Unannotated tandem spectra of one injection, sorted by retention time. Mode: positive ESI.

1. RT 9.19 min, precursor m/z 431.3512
-----
98.985 | 100
111.082 | 12
116.992 | 10
122.983 | 10
123.080 | 7
145.092 | 11
151.075 | 13
165.052 | 12
165.094 | 23
167.073 | 36
169.099 | 7
170.097 | 11
177.091 | 11
189.092 | 7
193.119 | 7
203.102 | 9
207.098 | 13
217.122 | 8
235.135 | 11
267.152 | 7
361.274 | 14
402.325 | 9
413.277 | 8
413.343 | 12
428.995 | 9
429.285 | 33
429.374 | 8
431.354 | 77
-----

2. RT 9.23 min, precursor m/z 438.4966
-----
87.043 | 4
98.984 | 100
116.993 | 12
267.169 | 4
436.360 | 8
-----

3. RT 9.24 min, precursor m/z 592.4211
-----
117.089 | 43
166.127 | 11
175.131 | 56
186.122 | 22
221.158 | 14
233.172 | 26
255.226 | 9
258.912 | 9
279.226 | 9
283.253 | 17
284.816 | 9
291.212 | 13
310.310 | 18
311.294 | 18
312.244 | 9
327.339 | 13
339.319 | 10
376.985 | 9
388.255 | 10
398.774 | 10
584.986 | 11
588.571 | 16
589.356 | 15
589.383 | 15
589.447 | 18
589.565 | 26
590.582 | 9
592.427 | 100
-----

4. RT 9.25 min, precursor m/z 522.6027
-----
133.088 | 2
168.926 | 1
175.129 | 2
181.129 | 1
187.060 | 3
190.901 | 11
191.900 | 2
192.904 | 2
199.148 | 2
205.922 | 2
208.916 | 3
212.244 | 2
270.320 | 2
277.799 | 2
291.118 | 2
305.045 | 2
505.495 | 1
519.357 | 3
519.477 | 1
520.333 | 1
520.590 | 3
522.597 | 100
-----

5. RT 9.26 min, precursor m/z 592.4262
-----
81.031 | 20
99.082 | 9
109.030 | 10
117.091 | 15
175.133 | 28
185.112 | 12
206.141 | 10
244.163 | 10
253.163 | 9
262.203 | 11
264.268 | 13
265.279 | 14
273.186 | 9
284.286 | 9
300.292 | 9
310.310 | 40
311.310 | 13
323.257 | 10
327.331 | 10
349.263 | 9
589.361 | 16
589.396 | 18
589.562 | 21
590.044 | 18
590.380 | 14
590.425 | 13
590.475 | 9
592.423 | 100
-----

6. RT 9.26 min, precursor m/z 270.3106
-----
92.049 | 90
101.069 | 52
133.101 | 68
223.167 | 97
230.143 | 68
241.102 | 100
-----

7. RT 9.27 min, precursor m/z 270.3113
-----
85.100 | 100
101.072 | 40
152.044 | 58
184.097 | 30
189.116 | 57
230.140 | 58
231.126 | 37
-----

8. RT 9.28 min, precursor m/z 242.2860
-----
85.099 | 11
113.131 | 3
142.160 | 3
145.057 | 3
162.099 | 2
166.124 | 2
182.116 | 2
242.284 | 100
-----

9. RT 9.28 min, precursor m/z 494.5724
-----
98.985 | 8
116.991 | 3
163.913 | 1
187.034 | 1
210.936 | 1
212.100 | 2
215.148 | 2
240.876 | 1
267.166 | 4
270.318 | 2
271.151 | 2
291.019 | 1
338.953 | 3
375.182 | 2
375.246 | 1
435.201 | 2
438.188 | 1
447.892 | 1
475.396 | 1
489.032 | 1
491.345 | 2
492.504 | 1
492.545 | 3
494.566 | 100
-----

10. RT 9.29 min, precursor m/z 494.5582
-----
87.048 | 29
98.982 | 100
117.092 | 27
135.080 | 27
146.973 | 27
162.996 | 20
164.051 | 26
169.194 | 20
184.895 | 47
242.286 | 27
267.175 | 34
268.174 | 25
278.806 | 19
320.814 | 26
322.981 | 18
351.145 | 24
373.180 | 29
403.778 | 20
435.220 | 29
438.194 | 27
439.455 | 26
441.772 | 35
492.158 | 21
492.334 | 22
492.557 | 56
-----

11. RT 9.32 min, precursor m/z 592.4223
-----
147.064 | 5
147.117 | 5
157.122 | 7
167.072 | 7
214.938 | 9
215.141 | 6
239.242 | 5
263.201 | 6
264.270 | 12
283.213 | 6
283.265 | 10
291.219 | 6
304.960 | 6
309.312 | 8
309.338 | 13
310.311 | 28
311.297 | 5
313.204 | 5
326.312 | 6
327.331 | 16
368.214 | 5
413.265 | 6
535.403 | 5
576.576 | 15
589.360 | 15
589.557 | 8
590.422 | 16
592.424 | 100
-----

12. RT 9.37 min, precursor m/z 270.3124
-----
85.102 | 3
98.105 | 2
124.086 | 4
172.879 | 4
184.890 | 2
189.118 | 2
214.138 | 3
227.254 | 2
270.315 | 100
-----

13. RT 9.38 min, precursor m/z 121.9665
-----
82.066 | 9
121.965 | 100
-----

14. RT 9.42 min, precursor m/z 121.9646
-----
121.080 | 5
121.965 | 100
122.074 | 21
122.096 | 13
122.135 | 5
-----

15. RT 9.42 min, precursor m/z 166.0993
-----
84.044 | 2
106.067 | 3
121.063 | 3
122.098 | 3
124.087 | 52
125.073 | 9
138.099 | 2
148.084 | 3
150.066 | 4
166.097 | 100
-----

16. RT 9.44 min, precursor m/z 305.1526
-----
133.086 | 42
147.003 | 36
154.065 | 26
176.083 | 62
191.026 | 32
200.090 | 29
201.110 | 29
204.136 | 53
212.232 | 100
213.219 | 62
264.153 | 53
303.107 | 33
303.154 | 76
-----

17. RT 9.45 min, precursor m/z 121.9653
-----
81.054 | 8
103.956 | 9
121.966 | 100
-----

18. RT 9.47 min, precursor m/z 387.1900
-----
82.947 | 16
161.020 | 19
218.907 | 26
227.203 | 15
340.886 | 10
341.185 | 14
385.256 | 100
385.337 | 15
-----

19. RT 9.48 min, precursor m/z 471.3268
-----
158.931 | 7
163.153 | 14
178.973 | 8
187.146 | 8
203.126 | 10
212.034 | 7
234.994 | 10
259.001 | 9
273.166 | 7
293.293 | 8
353.149 | 11
424.343 | 6
453.329 | 9
455.277 | 5
468.184 | 8
468.417 | 7
468.541 | 10
469.220 | 9
469.424 | 7
469.530 | 8
471.331 | 100
-----

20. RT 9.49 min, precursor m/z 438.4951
-----
80.949 | 5
87.046 | 9
89.062 | 4
98.985 | 45
101.091 | 3
116.995 | 8
160.139 | 3
182.961 | 6
212.241 | 4
214.259 | 4
234.143 | 4
268.175 | 4
269.228 | 3
282.255 | 4
303.114 | 3
304.133 | 5
421.362 | 5
438.500 | 100
-----

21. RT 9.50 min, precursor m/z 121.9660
-----
120.894 | 3
121.070 | 6
121.965 | 100
122.075 | 11
122.093 | 8
-----

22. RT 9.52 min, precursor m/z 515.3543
-----
80.949 | 14
82.946 | 5
181.937 | 7
189.110 | 8
190.911 | 9
265.249 | 5
281.135 | 5
281.297 | 6
284.264 | 5
295.107 | 6
313.120 | 5
422.038 | 6
425.661 | 5
469.302 | 9
495.380 | 5
497.309 | 5
512.484 | 5
512.520 | 10
513.336 | 7
513.400 | 7
515.351 | 100
-----

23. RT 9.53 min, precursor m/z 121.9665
-----
121.965 | 100
122.072 | 6
122.101 | 17
-----

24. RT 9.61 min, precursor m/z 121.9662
-----
98.947 | 4
121.966 | 100
-----

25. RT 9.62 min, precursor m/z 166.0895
-----
83.059 | 5
84.042 | 5
124.087 | 100
125.076 | 15
148.091 | 14
149.088 | 4
-----

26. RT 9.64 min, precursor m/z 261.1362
-----
90.974 | 100
141.056 | 66
162.023 | 88
181.114 | 88
195.009 | 56
215.089 | 62
243.100 | 78
-----

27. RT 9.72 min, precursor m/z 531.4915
-----
111.116 | 5
118.085 | 6
140.139 | 4
159.120 | 4
190.906 | 5
191.906 | 5
198.083 | 4
206.906 | 6
226.959 | 10
233.221 | 4
258.007 | 4
304.976 | 4
307.112 | 4
315.969 | 4
326.872 | 6
337.165 | 4
350.187 | 4
389.224 | 5
471.866 | 5
476.445 | 5
485.945 | 7
487.964 | 5
491.248 | 5
513.426 | 4
529.039 | 5
529.238 | 5
529.410 | 9
531.485 | 100
-----

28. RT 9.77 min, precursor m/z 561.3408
-----
116.078 | 4
124.084 | 5
126.064 | 5
160.968 | 7
168.036 | 5
177.047 | 5
226.952 | 7
233.020 | 6
247.237 | 6
282.281 | 6
339.300 | 6
369.228 | 5
439.688 | 9
457.282 | 15
469.315 | 5
473.431 | 5
479.326 | 5
515.312 | 14
518.987 | 5
538.366 | 5
557.902 | 6
558.421 | 6
559.199 | 7
559.246 | 7
559.329 | 5
559.383 | 100
559.464 | 6
559.524 | 26
-----

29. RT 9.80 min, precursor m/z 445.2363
-----
164.922 | 9
184.897 | 7
190.026 | 13
213.116 | 7
214.930 | 7
255.222 | 4
273.077 | 6
278.977 | 8
313.991 | 7
341.196 | 10
383.258 | 6
399.228 | 10
414.192 | 6
443.303 | 65
443.335 | 75
445.240 | 100
-----

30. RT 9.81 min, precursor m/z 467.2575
-----
130.149 | 45
135.006 | 60
135.054 | 48
177.120 | 71
224.006 | 43
233.029 | 60
242.280 | 43
251.126 | 57
253.982 | 45
254.028 | 83
298.007 | 52
320.859 | 52
326.931 | 100
343.016 | 40
367.255 | 67
386.986 | 55
398.090 | 52
410.168 | 67
413.247 | 55
415.020 | 43
421.346 | 43
464.311 | 52
464.510 | 60
465.003 | 64
465.226 | 52
465.523 | 57
-----

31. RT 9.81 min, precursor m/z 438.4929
-----
83.084 | 25
85.103 | 19
98.984 | 100
101.066 | 30
116.993 | 15
145.085 | 22
161.134 | 18
168.101 | 23
170.030 | 30
175.032 | 18
203.067 | 18
211.042 | 28
214.255 | 25
219.202 | 18
233.029 | 38
270.324 | 15
271.309 | 16
280.159 | 18
302.125 | 20
373.177 | 16
436.329 | 20
-----

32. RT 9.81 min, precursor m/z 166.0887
-----
82.065 | 4
83.063 | 8
84.042 | 5
121.079 | 4
124.088 | 100
125.080 | 6
149.079 | 5
151.011 | 4
-----

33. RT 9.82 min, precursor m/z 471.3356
-----
82.939 | 45
176.997 | 65
216.913 | 72
441.849 | 50
456.279 | 52
463.978 | 55
468.523 | 90
469.013 | 50
469.330 | 65
469.536 | 100
-----

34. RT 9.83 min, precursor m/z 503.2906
-----
90.976 | 38
119.084 | 20
158.967 | 33
168.035 | 26
193.100 | 24
226.954 | 28
269.004 | 35
318.967 | 36
320.864 | 35
333.050 | 31
336.971 | 20
337.201 | 19
400.236 | 31
437.186 | 28
442.157 | 19
457.275 | 100
458.288 | 29
485.960 | 22
500.985 | 25
501.308 | 73
501.374 | 48
-----

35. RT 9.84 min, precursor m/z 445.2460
-----
90.976 | 8
163.964 | 10
216.101 | 5
297.006 | 7
321.103 | 8
328.211 | 6
357.182 | 9
359.238 | 11
373.814 | 7
399.230 | 15
405.935 | 7
442.350 | 7
443.286 | 22
443.331 | 87
445.243 | 100
-----

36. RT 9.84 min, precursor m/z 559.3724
-----
87.042 | 81
101.096 | 90
126.052 | 94
139.079 | 74
194.100 | 61
248.095 | 71
261.066 | 65
284.806 | 65
298.961 | 77
307.186 | 61
415.964 | 77
416.958 | 58
457.280 | 81
513.350 | 68
515.321 | 61
523.237 | 58
537.375 | 84
543.448 | 90
552.327 | 90
556.246 | 74
556.379 | 97
556.536 | 81
557.275 | 55
557.406 | 100
-----

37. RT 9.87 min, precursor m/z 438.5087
-----
89.058 | 2
98.983 | 15
100.995 | 2
133.988 | 2
145.028 | 2
182.894 | 1
205.009 | 3
211.044 | 2
227.201 | 2
233.026 | 2
239.146 | 2
272.964 | 2
300.977 | 2
326.046 | 2
373.229 | 2
376.214 | 2
377.231 | 1
395.070 | 2
399.999 | 2
408.259 | 2
421.341 | 2
436.296 | 1
436.508 | 1
437.008 | 2
438.502 | 100
-----

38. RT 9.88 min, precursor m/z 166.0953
-----
83.059 | 8
84.055 | 4
124.087 | 47
125.059 | 5
125.090 | 11
148.070 | 4
148.085 | 4
149.089 | 8
166.095 | 100
-----

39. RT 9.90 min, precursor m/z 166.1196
-----
80.948 | 4
83.062 | 6
108.904 | 4
109.065 | 7
123.088 | 5
124.087 | 100
125.072 | 15
125.090 | 22
126.073 | 7
127.086 | 4
149.021 | 6
-----

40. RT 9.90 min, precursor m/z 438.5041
-----
98.984 | 29
133.086 | 3
135.003 | 3
169.196 | 5
173.029 | 4
189.853 | 6
233.033 | 5
273.152 | 3
317.205 | 3
322.997 | 3
351.209 | 3
381.159 | 4
387.001 | 3
393.329 | 3
438.504 | 100
-----

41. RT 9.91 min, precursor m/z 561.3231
-----
101.073 | 8
124.083 | 6
135.118 | 5
185.887 | 5
189.081 | 6
191.064 | 7
208.903 | 5
226.961 | 8
299.305 | 4
336.994 | 6
338.388 | 5
358.299 | 10
363.208 | 5
388.074 | 6
393.062 | 8
408.240 | 5
436.965 | 7
443.305 | 8
499.804 | 6
515.326 | 10
519.013 | 5
521.773 | 5
558.409 | 4
559.130 | 10
559.228 | 5
559.383 | 100
559.509 | 18
561.325 | 77
-----

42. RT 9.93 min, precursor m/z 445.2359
-----
89.063 | 11
107.969 | 5
150.052 | 5
202.849 | 5
218.917 | 6
226.774 | 6
353.222 | 6
378.329 | 5
379.239 | 5
399.252 | 5
400.246 | 8
413.916 | 7
443.219 | 7
443.298 | 62
443.336 | 64
445.235 | 100
-----

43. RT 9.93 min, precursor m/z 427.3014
-----
90.976 | 25
162.997 | 6
191.902 | 3
199.125 | 6
240.919 | 6
258.892 | 4
260.997 | 7
292.969 | 5
341.262 | 3
344.137 | 4
345.126 | 3
358.952 | 3
381.282 | 5
424.235 | 4
424.461 | 4
425.459 | 4
427.302 | 100
-----

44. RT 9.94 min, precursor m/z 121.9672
-----
121.078 | 4
121.965 | 100
122.065 | 4
122.094 | 7
-----

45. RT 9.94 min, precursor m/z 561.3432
-----
90.973 | 7
140.040 | 5
158.961 | 11
162.996 | 10
168.043 | 8
172.025 | 8
242.281 | 8
281.066 | 5
282.277 | 15
299.302 | 5
310.305 | 8
316.875 | 6
335.343 | 5
348.940 | 6
354.974 | 10
364.998 | 5
383.298 | 6
391.209 | 9
408.960 | 6
427.092 | 5
446.789 | 6
457.256 | 5
509.390 | 5
515.323 | 10
557.232 | 8
559.286 | 6
559.382 | 100
559.518 | 27
-----

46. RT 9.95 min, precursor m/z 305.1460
-----
80.949 | 44
152.047 | 100
161.022 | 64
168.035 | 44
170.026 | 97
181.009 | 51
212.239 | 46
303.129 | 44
-----

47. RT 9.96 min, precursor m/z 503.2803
-----
101.073 | 9
107.966 | 8
162.997 | 7
184.890 | 6
232.891 | 8
254.984 | 8
302.055 | 10
310.829 | 6
311.291 | 7
387.001 | 5
399.240 | 5
429.207 | 6
437.193 | 10
438.190 | 6
484.494 | 6
501.311 | 10
501.349 | 46
503.281 | 100
-----

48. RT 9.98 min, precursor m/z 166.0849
-----
83.058 | 5
84.043 | 13
121.079 | 5
123.078 | 5
124.085 | 100
125.079 | 12
150.075 | 6
-----

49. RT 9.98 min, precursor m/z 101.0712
-----
82.937 | 2
101.071 | 100
-----

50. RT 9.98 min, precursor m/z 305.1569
-----
91.054 | 9
92.059 | 5
109.102 | 7
147.013 | 8
168.040 | 9
190.024 | 6
212.242 | 7
303.135 | 9
305.157 | 100
-----

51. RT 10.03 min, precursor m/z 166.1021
-----
83.060 | 6
84.042 | 5
121.075 | 5
124.087 | 100
125.066 | 8
125.092 | 5
125.104 | 6
148.087 | 7
149.084 | 4
-----

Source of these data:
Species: Homo sapiens
MS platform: maXis impact HD
Method: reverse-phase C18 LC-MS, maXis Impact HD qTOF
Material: stool (fecal swab)
Extract: 90% ethanol-water
Project: American Gut Phase 1 - Metabolomics
Tags: human, stool, fecal, metabolome
MassIVE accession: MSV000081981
